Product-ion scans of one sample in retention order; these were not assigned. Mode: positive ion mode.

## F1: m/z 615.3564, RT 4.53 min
>50% at m/z 177.113, 144.077, 133.087.
10-50% at m/z 613.332, 525.285, 221.139, 188.103, 166.090, 134.090, 124.083, 102.067.
<10% at m/z 612.313, 567.288, 463.246, 419.210, 393.213, 375.196, 331.172, 309.192, 287.148, 265.163, 243.121, 210.114, 199.092, 178.117, 155.099, 131.070.

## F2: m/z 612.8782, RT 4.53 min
>50% at m/z 177.113, 144.078, 133.087.
10-50% at m/z 611.359, 221.139, 188.105, 175.097, 166.090, 155.100, 146.094, 124.082, 102.068.
<10% at m/z 569.312, 567.294, 552.310, 525.278, 523.275, 482.262, 479.240, 435.219, 419.225, 391.199, 303.139, 287.147, 265.165, 201.110, 199.123, 199.094, 178.118, 131.073.

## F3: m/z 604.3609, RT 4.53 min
>50% at m/z 177.113, 133.086, 102.068.
10-50% at m/z 602.325, 601.823, 601.318, 221.139, 188.104, 178.115, 168.106, 166.089, 155.101, 146.093, 144.077, 134.089, 131.073, 124.081.
<10% at m/z 602.816, 161.114, 111.073.

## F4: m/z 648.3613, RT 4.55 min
>50% at m/z 648.363.
<10% at m/z 646.352, 645.853, 645.351, 221.138, 210.116, 188.103, 177.113, 166.090, 144.078, 134.090, 133.087.

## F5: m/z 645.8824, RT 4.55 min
>50% at m/z 177.113, 166.090, 144.078, 133.087.
10-50% at m/z 613.344, 221.139, 210.115, 188.103, 131.071.
<10% at m/z 611.320, 551.306, 525.286, 479.241, 463.252, 435.220, 375.197, 309.192, 283.177, 265.164, 232.127, 178.119, 124.080.

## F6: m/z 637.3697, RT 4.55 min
>50% at m/z 177.113, 166.090, 144.078, 133.087.
10-50% at m/z 265.165, 221.140, 210.115, 188.102, 102.069.
<10% at m/z 613.342, 595.325, 551.300, 525.283, 507.268, 463.250, 437.236, 419.227, 391.195, 331.170, 243.122, 232.130, 222.143, 199.126, 178.117, 175.098, 155.100, 146.092, 134.090, 124.082, 122.065.

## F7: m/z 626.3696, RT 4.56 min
>50% at m/z 133.087.
10-50% at m/z 177.113, 155.099, 146.095, 144.077, 124.082, 102.068.
<10% at m/z 624.347, 623.837, 623.337, 222.142, 221.139, 210.115, 199.123, 188.103, 178.116, 175.096, 166.090, 134.091, 131.073, 117.091, 115.077, 113.061, 111.073.

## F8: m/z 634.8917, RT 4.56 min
>50% at m/z 177.113, 133.087.
10-50% at m/z 221.139, 188.103, 166.091, 155.098, 144.077, 134.089, 124.081, 102.067.
<10% at m/z 633.335, 613.334, 611.319, 595.327, 567.291, 525.281, 463.254, 437.234, 435.217, 391.192, 353.219, 349.184, 331.170, 222.142, 219.125, 210.114, 199.125, 178.117, 168.109, 146.094, 131.073, 117.090.

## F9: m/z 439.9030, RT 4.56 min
>50% at m/z 438.233, 437.898, 233.071.
10-50% at m/z 439.901, 321.123, 277.095, 262.124, 251.079, 218.099, 207.054, 189.044, 177.113, 174.074, 145.018, 144.078, 133.086, 111.044.
<10% at m/z 391.195, 240.113, 207.018, 188.105, 163.028, 149.036.

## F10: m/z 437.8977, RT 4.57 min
>50% at m/z 437.898.
10-50% at m/z 321.122, 284.138, 277.098, 262.124, 259.083, 251.081, 240.111, 233.070, 218.100, 207.056, 196.087, 189.045, 177.114, 174.073, 166.088, 163.028, 152.059, 145.020, 144.078, 139.051, 139.035, 133.089.
<10% at m/z 347.137, 188.103.

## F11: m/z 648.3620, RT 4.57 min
>50% at m/z 648.361.
<10% at m/z 646.847, 646.349, 645.856, 645.349, 613.333, 570.308, 568.305, 331.171, 243.121, 232.129, 221.140, 210.116, 188.105, 178.117, 177.113, 175.099, 166.090, 155.100, 144.078, 134.091, 133.087, 124.082, 102.068.

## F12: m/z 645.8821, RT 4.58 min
>50% at m/z 177.113, 166.091, 144.077, 133.087.
10-50% at m/z 221.140, 210.116, 188.103, 155.099, 146.094, 124.083, 102.068.
<10% at m/z 569.303, 551.297, 525.282, 523.285, 331.171, 265.163, 178.115, 175.097, 168.109, 122.066, 117.091.

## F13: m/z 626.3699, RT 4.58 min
>50% at m/z 177.113, 133.087.
10-50% at m/z 623.833, 623.332, 221.133, 188.104, 178.116, 166.093, 155.101, 146.094, 144.078, 134.088, 124.082, 102.068.

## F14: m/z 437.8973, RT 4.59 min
>50% at m/z 177.113, 133.086.
10-50% at m/z 437.897, 393.206, 349.181, 277.096, 262.123, 233.070, 221.138, 218.098, 146.094, 144.076, 124.080, 102.069.
<10% at m/z 251.083, 207.054, 152.057, 131.068.

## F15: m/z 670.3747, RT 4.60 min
>50% at m/z 670.375.
<10% at m/z 668.366, 667.869, 667.366, 657.359, 221.137, 210.118, 188.103, 178.116, 177.113, 166.091, 144.078, 133.087.

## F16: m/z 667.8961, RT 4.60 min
>50% at m/z 177.112, 166.091, 144.077, 133.087.
10-50% at m/z 254.142, 221.139, 210.115, 188.103.
<10% at m/z 525.291, 523.270, 463.245, 391.195, 375.201, 309.191, 265.167, 232.128, 222.142, 199.098, 178.117, 175.097, 155.101.

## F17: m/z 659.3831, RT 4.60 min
>50% at m/z 177.112, 144.077, 133.087.
10-50% at m/z 221.139, 188.103, 166.091, 102.069.
<10% at m/z 657.361, 656.384, 640.351, 567.297, 551.305, 525.292, 523.266, 393.209, 349.178, 331.171, 309.191, 283.180, 265.164, 232.127, 210.116, 178.117, 175.100, 155.100, 146.094, 134.091, 124.082, 117.091, 113.059.

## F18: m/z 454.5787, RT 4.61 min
>50% at m/z 452.907.
10-50% at m/z 438.231, 437.231, 347.135, 321.121, 277.097, 262.125, 251.083, 233.071, 227.106, 207.055, 205.092, 196.086, 189.044, 177.113, 166.091, 163.028, 152.059, 145.018, 144.077, 140.030, 139.033, 133.087.

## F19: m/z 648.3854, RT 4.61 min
>50% at m/z 177.112, 133.087.
10-50% at m/z 645.852, 645.357, 331.169, 265.164, 221.138, 178.116, 175.097, 166.092, 155.099, 146.093, 144.077, 134.091, 124.081, 102.068.
<10% at m/z 646.356, 613.338, 435.206, 375.207, 188.104, 168.107.

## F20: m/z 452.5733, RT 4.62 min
>50% at m/z 177.114, 133.087.
10-50% at m/z 437.235, 393.210, 365.148, 349.183, 277.094, 251.085, 240.115, 233.070, 221.139, 218.098, 207.055, 196.087, 189.044, 183.077, 166.091, 146.093, 145.017, 144.077, 139.032, 131.067, 124.080, 102.069.

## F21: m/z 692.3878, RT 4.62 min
>50% at m/z 692.388.
<10% at m/z 690.388, 689.883, 689.380, 221.139, 210.116, 188.104, 178.117, 177.113, 166.091, 144.078, 133.087.

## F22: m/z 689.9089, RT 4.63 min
>50% at m/z 177.113, 166.091, 144.077, 133.087.
10-50% at m/z 657.369, 265.165, 232.130, 221.139, 210.117, 188.103.
<10% at m/z 613.337, 611.322, 525.292, 507.269, 479.246, 199.094, 134.091.

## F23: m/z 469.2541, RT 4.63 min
>50% at m/z 469.254, 467.248.
10-50% at m/z 277.097, 233.070, 189.044, 177.113, 144.077, 133.088.
<10% at m/z 321.122, 262.126, 259.086, 221.139, 218.099, 207.056, 196.088, 188.102, 166.091, 145.017, 138.035.

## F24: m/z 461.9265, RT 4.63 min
>50% at m/z 196.087, 177.113, 152.060, 144.078, 133.087.
10-50% at m/z 437.228, 435.215, 277.096, 240.114, 233.072, 221.140, 218.100, 199.092, 189.044, 188.102, 174.073, 166.091, 161.066, 145.020, 139.051, 131.062.

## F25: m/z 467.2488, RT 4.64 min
>50% at m/z 467.248.
10-50% at m/z 321.123, 277.097, 240.111, 233.070, 221.139, 218.099, 207.055, 196.085, 189.044, 177.113, 174.073, 166.091, 161.065, 145.020, 144.077, 133.087.
<10% at m/z 152.059, 139.051.

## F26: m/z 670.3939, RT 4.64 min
>50% at m/z 133.087.
10-50% at m/z 667.867, 667.367, 221.140, 188.105, 177.113, 166.089, 155.098, 144.079, 134.091, 131.072, 124.082, 102.068.
<10% at m/z 668.364, 657.368, 265.163, 210.112, 178.115, 175.096, 146.096, 117.092, 111.075, 89.058.

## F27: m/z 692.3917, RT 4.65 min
>50% at m/z 692.388.
10-50% at m/z 177.113, 133.087.
<10% at m/z 690.379, 689.884, 689.377, 639.354, 523.269, 265.168, 221.139, 210.120, 188.104, 178.117, 175.099, 168.106, 166.091, 155.100, 146.096, 144.078, 134.091, 124.082, 102.069, 89.060.

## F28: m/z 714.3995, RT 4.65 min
>50% at m/z 714.401.
<10% at m/z 712.396, 711.895, 711.393, 221.138, 210.118, 188.104, 177.113, 166.091, 144.077, 133.087.

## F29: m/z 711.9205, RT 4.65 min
>50% at m/z 188.104, 177.113, 166.091, 144.078, 133.087.
10-50% at m/z 232.130, 221.139, 210.116, 155.099, 146.093, 131.071.
<10% at m/z 309.192, 276.154, 265.167, 254.142, 243.122, 178.116, 134.089, 102.068.

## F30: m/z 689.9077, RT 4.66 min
>50% at m/z 177.113, 133.087.
10-50% at m/z 221.137, 210.114, 188.104, 166.091, 155.098, 146.094, 144.078, 134.091, 124.081, 102.067.
<10% at m/z 551.303, 419.220, 331.167, 276.160, 262.131, 222.144, 199.126, 178.116, 175.096, 117.091, 89.060.

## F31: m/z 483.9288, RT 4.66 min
>50% at m/z 483.930, 482.259, 481.925.
10-50% at m/z 233.070, 177.113, 144.078, 133.087.
<10% at m/z 409.176, 365.145, 277.097, 262.125, 240.114, 221.138, 218.100, 207.055, 196.086, 189.044, 166.090, 145.019, 139.034.

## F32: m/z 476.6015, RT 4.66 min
>50% at m/z 177.114, 144.077, 133.087.
10-50% at m/z 437.232, 393.209, 331.173, 305.152, 277.095, 262.126, 251.081, 233.070, 221.140, 196.086, 189.043, 188.105, 174.073, 166.090, 152.060, 139.053, 131.062, 130.047, 117.041.

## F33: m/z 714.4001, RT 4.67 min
>50% at m/z 714.401.
<10% at m/z 712.391, 711.894, 711.392, 701.385, 657.357, 655.355, 331.174, 265.163, 254.145, 232.130, 222.141, 221.140, 210.116, 188.104, 177.113, 175.098, 168.105, 166.090, 146.095, 144.078, 133.087, 124.084.

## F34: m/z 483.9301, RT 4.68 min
>50% at m/z 483.929, 482.258, 481.924, 177.114, 133.087.
10-50% at m/z 481.264, 393.206, 277.097, 233.070, 221.138, 189.043, 166.090, 144.078, 124.082, 102.068.
<10% at m/z 437.232, 349.179, 218.100, 168.107, 146.094.

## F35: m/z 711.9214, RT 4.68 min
>50% at m/z 177.112, 133.087.
10-50% at m/z 265.165, 221.138, 210.118, 188.104, 166.091, 155.100, 146.092, 144.077, 134.090, 124.083, 102.068.
<10% at m/z 701.396, 699.374, 523.277, 391.194, 254.142, 243.118, 232.129, 199.127, 178.116, 175.098, 113.059.

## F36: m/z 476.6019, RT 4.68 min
>50% at m/z 133.087.
10-50% at m/z 233.070, 221.144, 196.087, 177.113, 174.073, 166.090, 155.101, 152.059, 146.094, 144.077, 131.060, 124.081, 102.068.
<10% at m/z 375.196, 277.096, 251.078, 218.099, 193.067, 175.096, 145.016, 139.052, 134.090, 117.090.

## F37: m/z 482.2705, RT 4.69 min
>50% at m/z 177.114, 133.087.
10-50% at m/z 437.235, 393.208, 349.184, 305.157, 277.096, 233.070, 221.137, 207.055, 189.045, 168.106, 166.090, 155.101, 146.096, 144.077, 124.081, 102.068.
<10% at m/z 199.096, 188.102, 174.074.

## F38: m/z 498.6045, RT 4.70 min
>50% at m/z 498.604, 496.933, 496.597.
10-50% at m/z 233.071, 177.114, 144.078, 133.087.
<10% at m/z 482.261, 481.921, 321.121, 277.096, 251.083, 221.141, 210.114, 189.045, 188.104, 166.091, 139.034, 134.090.

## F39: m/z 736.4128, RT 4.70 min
>50% at m/z 736.413.
<10% at m/z 734.409, 733.909, 733.403, 701.386, 611.326, 287.147, 254.140, 221.140, 210.119, 199.123, 188.104, 178.116, 177.113, 175.094, 166.090, 157.085, 144.077, 133.087, 115.079.

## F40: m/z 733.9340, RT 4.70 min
>50% at m/z 177.113, 166.090, 144.078, 133.087.
10-50% at m/z 479.242, 265.164, 232.127, 221.138, 210.115, 199.125, 188.104, 178.117, 175.097, 146.094, 124.080.
<10% at m/z 331.171, 155.101, 134.088, 131.072.

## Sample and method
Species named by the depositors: Homo sapiens
Acquired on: maXis
Preparation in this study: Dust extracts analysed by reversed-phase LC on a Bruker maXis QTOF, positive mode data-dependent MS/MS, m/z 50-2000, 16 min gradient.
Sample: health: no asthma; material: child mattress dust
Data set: Mattress Dust
